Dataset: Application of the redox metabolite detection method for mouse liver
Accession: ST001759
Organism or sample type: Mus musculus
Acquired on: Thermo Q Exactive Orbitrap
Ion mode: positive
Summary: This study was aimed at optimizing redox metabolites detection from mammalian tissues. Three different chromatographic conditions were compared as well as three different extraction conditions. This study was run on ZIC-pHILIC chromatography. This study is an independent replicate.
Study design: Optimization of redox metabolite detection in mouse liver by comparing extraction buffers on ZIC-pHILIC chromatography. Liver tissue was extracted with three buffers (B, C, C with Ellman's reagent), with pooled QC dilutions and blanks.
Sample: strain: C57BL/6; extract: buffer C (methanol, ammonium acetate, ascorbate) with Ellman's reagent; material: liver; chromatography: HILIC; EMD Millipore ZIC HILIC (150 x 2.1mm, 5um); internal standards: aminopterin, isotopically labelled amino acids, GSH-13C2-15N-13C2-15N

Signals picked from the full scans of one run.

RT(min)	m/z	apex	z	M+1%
16.20	97.991	1.6e5	-	-
16.20	438.378	3.0e4	-	-
16.22	378.874	2.4e4	-	-
16.30	526.431	2.7e4	-	-
16.32	131.086	2.6e4	-	-
16.42	104.107	9.3e4	-	-
16.42	175.119	8.8e4	-	-
16.42	137.071	6.5e4	-	-
16.42	177.113	3.4e4	-	-
16.42	759.220	2.9e4	-	-
16.42	137.046	2.7e4	-	-
16.42	155.082	2.5e4	-	-
16.45	88.112	3.0e4	-	-
16.47	226.097	2.7e4	-	-
16.60	113.071	2.8e4	-	-
16.65	98.984	5.5e4	-	-
16.65	612.181	2.6e4	-	-
16.70	304.937	3.5e4	-	-
16.70	230.175	2.5e4	-	-
16.72	139.018	1.5e5	-	-
16.77	476.198	2.7e4	-	-
16.80	112.095	2.7e4	-	-
16.80	535.265	2.6e4	-	-
16.82	580.322	3.3e4	-	-
16.82	214.180	3.0e4	-	-
16.82	403.305	2.9e4	-	-
16.85	440.943	4.5e4	-	-
16.92	97.991	1.5e5	-	-
16.92	374.063	4.1e4	-	-
16.92	317.149	2.5e4	-	-
16.97	375.925	3.3e4	-	-
16.97	220.178	2.8e4	-	-
17.00	181.122	3.1e4	-	-
17.00	170.925	3.0e4	-	-
17.00	535.265	2.5e4	-	-
17.05	157.086	3.2e4	-	-
17.05	191.128	2.5e4	-	-
17.08	106.086	2.5e4	-	-
17.10	189.149	2.5e4	-	-
17.13	140.107	2.6e4	-	-
17.15	98.984	4.5e4	-	-
17.18	88.112	2.5e4	-	-
17.20	120.102	9.2e4	-	-
17.20	620.436	2.8e4	-	-
17.20	664.462	2.5e4	-	-
17.23	452.881	2.7e4	-	-
17.25	300.923	2.6e4	-	-
17.28	179.064	3.2e4	-	-
17.28	171.959	2.8e4	-	-
17.30	139.018	1.6e5	-	-
17.30	346.982	2.6e4	-	-
17.35	256.983	3.5e4	-	-
17.35	448.290	2.6e4	-	-
17.38	145.050	2.5e4	-	-
17.40	157.029	2.4e4	-	-
17.45	340.267	5.1e4	-	-
17.48	115.075	2.8e4	-	-
17.55	342.139	7.0e4	-	-
17.55	414.006	6.1e4	-	-
17.55	138.103	3.4e4	-	-
17.55	348.070	2.8e4	-	-
17.58	102.013	3.4e4	-	-
17.58	161.092	3.2e4	-	-
17.60	221.017	3.4e4	-	-
17.60	482.405	2.6e4	-	-
17.63	280.983	4.6e4	-	-
17.65	139.018	1.3e5	-	-
17.65	297.960	1.1e5	-	-
17.65	181.939	3.8e4	-	-
17.68	98.984	4.4e4	-	-
17.68	240.142	3.2e4	-	-
17.70	211.952	2.4e4	-	-
17.75	209.154	4.3e4	-	-
17.78	154.134	3.4e4	-	-
17.78	371.315	2.5e4	-	-
17.80	98.984	5.1e4	-	-
17.80	145.050	3.6e4	-	-
17.83	215.974	2.9e4	-	-
17.88	375.937	5.0e4	-	-
17.96	185.184	3.1e4	-	-
18.03	220.133	2.9e4	-	-
18.03	122.071	2.5e4	-	-
18.06	300.923	2.8e4	-	-
18.06	154.098	2.8e4	-	-
18.06	612.181	2.7e4	-	-
18.08	198.001	1.4e5	-	-
18.08	197.017	1.3e5	-	-
18.08	274.944	8.8e4	-	-
18.08	352.921	3.3e4	-	-
18.11	274.994	8.5e4	-	-
18.11	257.967	5.5e4	-	-
18.11	311.945	3.2e4	-	-
18.13	139.018	1.3e5	-	-
18.13	195.983	3.1e4	-	-
18.16	163.079	2.5e4	-	-
18.16	212.165	2.4e4	-	-
18.18	104.107	5.6e4	-	-
18.21	284.197	1.2e5	-	-
18.21	233.967	7.0e4	-	-
18.21	98.984	4.7e4	-	-
18.21	413.884	2.4e4	-	-
18.23	351.937	7.0e4	-	-
18.26	156.102	2.4e4	-	-
18.28	174.001	6.1e4	-	-
18.36	158.165	1.5e5	-	-
18.36	374.903	1.2e5	-	-
18.38	252.159	3.4e4	-	-
18.38	335.907	2.4e4	-	-
18.41	240.096	2.8e4	-	-
18.46	375.902	2.4e4	-	-
18.51	98.984	3.6e4	-	-
18.63	135.081	3.1e4	-	-
18.63	138.066	2.6e4	-	-
18.66	296.926	1.6e5	-	-
18.66	400.856	3.8e4	-	-
18.66	157.086	2.7e4	-	-
18.76	273.960	8.1e4	-	-
18.76	191.128	2.5e4	-	-
18.79	219.983	7.7e4	-	-
18.81	139.018	1.2e5	-	-
18.84	278.269	2.6e4	-	-
18.86	340.915	2.5e4	-	-
18.91	182.024	2.7e4	-	-
18.94	98.984	3.8e4	-	-
18.94	89.107	3.4e4	-	-
18.94	112.087	2.7e4	-	-
18.94	96.044	2.5e4	-	-
18.96	334.873	2.8e4	-	-
18.99	464.144	3.2e4	-	-
18.99	234.181	2.8e4	-	-
18.99	280.911	2.6e4	-	-
18.99	188.129	2.4e4	-	-
19.04	196.967	4.5e4	-	-
19.04	159.065	3.0e4	-	-
19.06	120.972	3.4e4	-	-
19.06	173.117	3.0e4	-	-
19.06	98.096	2.8e4	-	-
19.06	251.070	2.7e4	-	-
19.09	218.949	1.3e5	-	-
19.09	362.898	8.5e4	-	-
19.09	186.944	8.2e4	-	-
19.09	139.050	5.3e4	-	-
19.09	422.864	4.5e4	-	-
19.09	300.897	3.5e4	-	-
19.09	142.086	3.4e4	-	-
19.11	322.879	3.5e4	-	-
19.14	238.180	2.6e4	-	-
19.16	202.922	2.7e5	-	-
19.16	268.893	1.2e5	-	-
19.16	186.912	2.8e4	-	-
19.19	284.920	4.7e4	-	-
19.19	226.904	3.9e4	-	-
19.19	240.931	3.3e4	-	-
19.19	388.851	2.6e4	-	-
19.19	214.940	2.6e4	-	-
19.19	398.872	2.4e4	-	-
19.21	242.914	9.3e4	-	-
19.21	202.069	8.0e4	-	-
19.21	226.936	5.9e4	-	-
19.21	292.908	5.7e4	-	-
19.21	203.053	3.3e4	-	-
19.24	348.878	3.0e4	-	-
19.24	146.165	2.8e4	-	-
19.24	457.158	2.7e4	-	-
19.24	332.900	2.4e4	-	-
19.26	140.972	1.5e5	-	-
19.26	180.964	1.5e5	-	-
19.26	308.886	1.3e5	-	-
19.26	414.850	9.5e4	-	-
19.26	652.758	5.8e4	-	-
19.26	454.842	5.6e4	-	-
19.26	378.905	4.0e4	-	-
19.26	306.902	3.3e4	-	-
19.26	396.848	2.6e4	-	-
19.29	374.857	1.1e5	-	-
19.29	546.794	8.3e4	-	-
19.29	586.786	5.7e4	-	-
19.29	290.884	3.6e4	-	-
19.29	346.895	3.5e4	-	-
19.29	480.821	3.4e4	-	-
19.29	464.844	2.7e4	-	-
19.29	478.838	2.5e4	-	-
19.31	286.928	9.1e4	-	-
19.31	484.895	7.7e4	-	-
19.34	352.900	4.6e4	-	-
19.34	692.749	2.8e4	-	-
19.36	378.879	4.4e4	-	-
19.36	358.880	3.4e4	-	-
19.36	590.807	3.3e4	-	-
19.36	602.784	2.4e4	-	-
19.39	418.871	5.0e4	-	-
19.41	276.914	3.5e4	-	-
19.44	316.188	1.1e5	1	24
19.44	98.984	4.8e4	-	-
19.44	128.948	4.5e4	-	-
19.44	811.802	3.2e4	-	-
19.44	758.720	2.7e4	-	-
19.44	126.066	2.5e4	-	-
19.46	484.844	5.8e4	-	-
19.46	524.836	3.7e4	-	-
19.49	833.783	4.8e4	-	-
19.49	625.802	4.1e4	-	-
19.49	774.744	2.7e4	-	-
19.49	485.829	2.4e4	-	-
19.51	496.820	3.7e4	-	-
19.54	592.828	1.5e5	-	-
19.54	605.792	8.3e4	-	-
19.54	398.885	6.6e4	-	-
19.54	488.839	3.9e4	-	-
19.54	793.765	3.9e4	-	-
19.54	643.838	3.7e4	-	-
19.54	444.851	3.0e4	-	-
19.54	223.096	2.9e4	-	-
19.54	239.128	2.4e4	-	-
19.56	420.867	1.0e5	-	-
19.56	498.831	6.4e4	-	-
19.56	551.813	5.7e4	-	-
19.56	656.802	5.7e4	-	-
19.56	791.793	4.9e4	-	-
19.56	487.841	4.9e4	-	-
19.56	623.828	4.4e4	-	-
19.56	752.762	3.9e4	-	-
19.56	954.683	3.8e4	-	-
19.56	875.775	3.6e4	-	-
19.56	539.847	3.3e4	-	-
19.56	679.770	3.0e4	-	-
19.59	804.758	1.1e5	-	-
19.59	541.819	9.9e4	-	-
19.59	531.816	5.8e4	-	-
19.59	645.810	4.5e4	-	-
19.59	815.747	4.0e4	-	-
19.59	637.779	3.6e4	-	-
19.59	236.922	3.1e4	-	-
19.59	251.070	2.6e4	-	-
19.59	477.846	2.6e4	-	-
19.61	499.828	6.8e4	-	-
19.61	128.949	6.4e4	-	-
19.61	625.788	5.8e4	1	50
19.61	584.799	5.1e4	-	-
19.61	813.775	5.0e4	-	-
19.64	687.801	5.2e4	-	-
19.64	612.837	3.9e4	-	-
19.64	784.743	3.8e4	-	-
19.64	166.975	3.3e4	-	-
19.64	877.746	2.8e4	-	-
19.64	261.131	2.7e4	-	-
19.64	753.745	2.6e4	-	-
19.67	658.774	2.6e5	-	-
19.67	614.811	1.6e5	-	-
19.67	358.892	1.5e5	-	-
19.67	676.810	1.3e5	-	-
19.67	570.847	1.0e5	-	-
19.67	157.083	9.2e4	-	-
19.67	466.841	5.5e4	-	-
19.67	709.783	5.0e4	-	-
19.67	751.773	4.8e4	-	-
19.67	632.846	4.7e4	-	-
19.67	217.104	4.6e4	-	-
19.67	696.819	4.4e4	-	-
19.67	740.785	4.2e4	-	-
19.67	206.943	4.1e4	-	-
19.67	548.865	3.6e4	-	-
19.67	837.726	3.6e4	-	-
19.67	557.246	3.5e4	-	-
19.67	215.125	3.5e4	-	-
19.67	716.828	3.4e4	-	-
19.67	800.811	3.1e4	-	-
19.69	208.938	2.3e5	-	-
19.69	314.902	2.1e5	-	-
19.69	592.802	2.0e5	-	-
19.69	636.793	2.0e5	-	-
19.69	234.077	1.9e5	-	-
19.69	402.882	1.9e5	-	-
19.69	530.829	1.7e5	-	-
19.69	698.765	9.7e4	-	-
19.69	354.895	9.6e4	-	-
19.69	826.739	9.6e4	-	-
19.69	486.864	8.5e4	-	-
19.69	760.792	7.4e4	-	-
19.69	212.033	6.8e4	-	-
19.69	594.802	6.4e4	-	-
19.69	906.776	6.2e4	-	-
19.69	519.839	5.3e4	-	-
19.69	749.802	5.3e4	-	-
19.69	678.769	5.3e4	-	-
19.69	711.756	5.3e4	-	-
19.69	707.810	5.0e4	-	-
19.69	780.802	4.7e4	-	-
19.69	380.900	4.5e4	-	-
19.69	685.828	4.3e4	-	-
19.69	866.726	3.9e4	-	-
19.69	848.718	3.4e4	-	-
19.69	464.857	2.5e4	-	-
19.72	424.864	2.2e5	-	-
19.72	252.928	1.6e5	-	-
19.72	296.918	1.3e5	-	-
19.72	720.775	1.2e5	-	-
19.72	764.738	1.2e5	-	-
19.72	654.829	9.6e4	-	-
19.72	782.774	9.3e4	-	-
19.72	742.757	8.0e4	-	-
19.72	822.793	7.9e4	-	-
19.72	844.774	7.8e4	-	-
19.72	464.883	6.9e4	-	-
19.72	581.838	6.8e4	-	-
19.72	738.811	6.1e4	-	-
19.72	561.828	5.6e4	-	-
19.72	583.810	5.2e4	-	-
19.72	928.758	5.1e4	-	-
19.72	824.766	5.1e4	-	-
19.72	634.819	4.8e4	-	-
19.72	526.883	4.7e4	-	-
19.72	870.702	4.0e4	-	-
19.72	773.755	4.0e4	-	-
19.72	199.130	3.7e4	-	-
19.72	910.721	3.5e4	-	-
19.72	822.741	3.0e4	-	-
19.72	795.737	2.7e4	-	-
19.72	126.066	2.5e4	-	-
19.72	884.792	2.5e4	-	-
19.74	318.900	2.8e5	-	-
19.74	698.792	1.1e5	-	-
19.74	128.959	6.4e4	-	-
19.74	603.820	5.8e4	-	-
19.74	762.764	4.6e4	-	-
19.74	855.765	4.5e4	-	-
19.74	425.287	4.4e4	-	-
19.74	550.838	4.1e4	-	-
19.74	128.958	3.8e4	-	-
19.74	864.784	3.6e4	-	-
19.74	690.762	3.5e4	-	-
19.74	312.907	3.3e4	-	-
19.74	950.738	3.0e4	-	-
19.74	769.809	2.9e4	-	-
19.74	912.694	2.5e4	-	-
19.77	508.847	1.4e5	-	-
19.77	625.801	4.6e4	-	-
19.77	835.756	4.5e4	-	-
19.77	802.783	4.4e4	-	-
19.77	869.714	3.3e4	-	-
19.77	261.121	3.0e4	-	-
19.79	718.802	6.6e4	-	-
19.79	771.783	5.2e4	-	-
19.79	665.820	5.1e4	-	-
19.79	729.792	4.7e4	-	-
19.79	932.702	4.6e4	-	-
19.82	667.793	5.9e4	-	-
19.82	626.788	3.6e4	-	-
19.82	604.794	3.5e4	-	-
19.82	173.079	2.9e4	-	-
19.82	168.138	2.6e4	-	-
19.84	146.081	2.6e4	-	-
19.87	74.098	3.4e4	-	-
19.87	124.076	2.8e4	-	-
19.87	549.803	2.6e4	-	-
19.89	273.167	4.5e4	-	-
19.89	137.071	2.8e4	-	-
19.89	239.128	2.6e4	-	-
19.92	842.709	3.2e4	-	-
19.92	736.744	3.1e4	-	-
19.92	226.097	2.9e4	-	-
19.92	106.086	2.6e4	-	-
19.94	714.766	3.7e4	-	-
19.94	608.802	3.6e4	-	-
19.94	820.728	3.0e4	-	-
19.97	568.784	1.1e5	-	-
19.97	630.783	6.1e4	-	-
19.97	608.776	5.0e4	-	-
19.97	84.911	4.1e4	-	-
19.97	440.838	3.7e4	-	-
19.97	524.820	3.5e4	-	-
19.97	131.162	2.8e4	-	-
19.97	670.802	2.5e4	-	-
19.99	396.848	2.1e5	-	-
19.99	462.820	1.5e5	-	-
19.99	502.813	1.0e5	-	-
19.99	674.748	6.7e4	-	-
19.99	330.876	5.3e4	-	-
19.99	268.902	4.6e4	-	-
19.99	436.841	3.9e4	-	-
19.99	780.710	2.7e4	-	-
20.02	356.856	2.5e5	-	-
20.02	334.874	8.4e4	-	-
20.02	518.787	7.2e4	-	-
20.02	584.758	6.6e4	-	-
20.02	224.912	6.3e4	-	-
20.02	418.856	5.5e4	-	-
20.02	252.890	3.5e4	-	-
20.02	690.722	3.4e4	-	-
20.02	292.882	3.2e4	-	-
20.02	312.892	2.8e4	-	-
20.02	464.144	2.8e4	-	-
20.02	430.824	2.8e4	-	-
20.02	668.736	2.6e4	-	-
20.04	184.920	2.5e5	-	-
20.04	412.822	1.7e5	-	-
20.04	478.794	1.1e5	-	-
20.04	350.848	5.7e4	-	-
20.04	600.733	5.0e4	-	-
20.04	196.938	4.4e4	-	-
